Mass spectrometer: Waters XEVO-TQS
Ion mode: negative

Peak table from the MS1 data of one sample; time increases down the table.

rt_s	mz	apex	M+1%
127	223.557	1.3e7	-
127	224.005	1.3e7	-
127	223.813	1.3e7	-
127	199.933	1.1e7	-
127	198.141	1.0e7	-
127	162.737	8.3e6	-
127	197.244	8.0e6	-
127	160.880	6.8e6	-
127	221.316	5.4e6	-
127	225.285	4.9e6	-
127	164.850	4.1e6	-
129	135.015	1.4e7	-
129	135.079	1.1e7	-
129	134.567	1.1e7	-
129	134.631	1.1e7	-
129	135.143	1.0e7	-
129	134.503	9.5e6	-
129	160.560	9.0e6	-
129	160.624	8.6e6	-
129	160.816	8.2e6	-
129	160.752	8.1e6	-
129	160.944	7.8e6	-
129	160.496	6.7e6	-
129	161.072	6.6e6	-
129	134.375	6.6e6	-
129	160.432	6.4e6	-
129	160.688	6.0e6	-
129	137.064	3.4e6	-
132	132.774	8.5e6	-
132	132.646	8.4e6	-
132	132.454	5.7e6	-
132	133.158	5.6e6	-
132	132.326	2.9e6	-
132	93.080	2.7e6	-
132	402.419	2.6e6	-
132	402.291	1.8e6	-
134	162.289	4.5e6	-
134	401.779	3.1e6	-
134	429.817	2.3e6	-
134	429.945	2.1e6	-
134	401.651	2.0e6	-
134	401.843	1.9e6	-
134	135.271	1.2e6	-
137	401.907	2.1e6	-
137	403.828	1.8e6	-
137	403.956	1.5e6	-
140	404.212	2.2e6	-
140	430.009	2.2e6	-
140	404.020	1.6e6	-
142	402.227	2.1e6	-
145	133.030	9.5e6	-
145	132.902	7.9e6	-
145	162.481	6.0e6	-
145	133.094	5.7e6	-
148	132.838	1.0e7	-
148	160.688	9.1e6	-
148	162.865	9.0e6	-
148	132.966	8.5e6	-
148	160.560	8.4e6	-
148	161.008	8.2e6	-
148	160.880	7.9e6	-
148	136.808	7.7e6	-
148	160.624	7.6e6	-
148	137.000	7.3e6	-
148	162.929	7.2e6	-
148	223.301	7.1e6	-
148	162.993	7.0e6	-
148	160.944	7.0e6	-
148	161.072	6.6e6	-
148	162.417	6.4e6	-
148	136.744	6.0e6	-
148	162.801	5.9e6	-
148	136.872	5.8e6	-
148	136.680	5.3e6	-
148	136.552	5.0e6	-
148	163.121	4.7e6	-
148	338.853	4.4e6	-
148	136.616	4.1e6	-
148	164.658	3.6e6	-
148	164.722	3.5e6	-
148	136.424	3.4e6	-
148	136.488	2.9e6	-
148	164.593	2.7e6	-
150	199.741	1.4e7	-
150	123.555	1.3e7	-
150	199.933	1.3e7	-
150	125.860	1.3e7	-
150	199.549	1.2e7	-
150	126.052	1.2e7	-
150	199.997	1.2e7	-
150	196.092	1.2e7	-
150	123.491	1.1e7	-
150	198.141	1.1e7	-
150	199.421	1.0e7	-
150	197.244	9.8e6	-
150	195.260	9.7e6	-
150	221.508	8.6e6	-
150	123.427	8.5e6	-
150	196.156	8.3e6	-
150	199.357	7.4e6	-
150	178.742	7.4e6	-
150	225.477	6.7e6	-
150	225.541	6.5e6	-
150	200.125	6.3e6	-
150	223.237	6.3e6	-
150	198.205	6.2e6	-
150	197.180	6.1e6	-
150	123.363	5.3e6	-
150	195.196	5.0e6	-
150	199.229	4.8e6	-
150	163.057	4.6e6	-
150	255.758	4.5e6	-
150	160.432	4.5e6	-
150	196.220	4.4e6	-
150	201.726	4.0e6	-
150	199.165	3.2e6	-
150	227.398	3.1e6	-
150	201.790	2.8e6	-
150	200.189	2.5e6	-
150	165.106	2.3e6	-
153	199.613	1.2e7	-
153	197.308	1.2e7	-
153	199.485	1.1e7	-
153	200.061	1.1e7	-
153	125.412	7.9e6	-
153	124.259	6.3e6	-
153	221.252	6.1e6	-
153	150.125	5.5e6	-
153	225.285	5.1e6	-
153	225.349	4.8e6	-
153	256.014	4.5e6	-
153	256.206	4.5e6	-
153	201.662	4.4e6	-
153	150.060	4.2e6	-
153	201.406	4.0e6	-
153	201.214	3.5e6	-
153	149.676	3.4e6	-
153	127.588	3.1e6	-
153	227.526	2.5e6	-
156	223.749	1.2e7	-
156	151.021	6.3e6	-
156	199.293	5.9e6	-
156	149.804	4.9e6	-
156	127.524	3.1e6	-
156	221.188	2.4e6	-
158	223.877	1.3e7	-
158	125.732	1.3e7	-
158	223.685	1.3e7	-
158	223.557	1.3e7	-
158	223.941	1.2e7	-
158	223.621	1.2e7	-
158	224.005	1.2e7	-
158	223.493	1.2e7	-
158	125.604	1.2e7	-
158	223.429	1.0e7	-
158	221.956	9.9e6	-
158	221.892	9.7e6	-
158	225.733	9.7e6	-
158	221.572	9.5e6	-
158	224.069	9.5e6	-
158	221.700	9.4e6	-
158	221.828	9.2e6	-
158	221.764	8.8e6	-
158	225.989	8.7e6	-
158	223.365	8.7e6	-
158	225.925	8.6e6	-
158	178.870	8.1e6	-
158	225.797	7.9e6	-
158	221.444	7.9e6	-
158	225.605	7.6e6	-
158	225.861	7.3e6	-
158	225.669	7.2e6	-
158	221.316	7.0e6	-
158	225.413	6.8e6	-
158	221.380	5.9e6	-
158	255.694	5.9e6	-
158	224.133	5.1e6	-
158	149.996	4.7e6	-
158	150.189	4.4e6	-
158	284.246	4.2e6	-
158	227.846	3.9e6	-
158	225.221	3.9e6	-
158	200.958	3.2e6	-
158	451.262	2.8e6	-
158	201.278	2.7e6	-
161	178.934	9.3e6	-
161	125.540	9.1e6	-
161	140.585	8.6e6	-
161	221.636	8.3e6	-
161	226.053	7.7e6	-
161	255.566	7.7e6	-
161	115.296	7.5e6	-
161	222.020	6.6e6	-
161	151.085	5.5e6	-
161	478.019	5.4e6	-
161	255.950	5.0e6	-
161	222.084	5.0e6	-
161	125.348	4.8e6	-
161	284.502	4.5e6	-
161	314.462	4.3e6	-
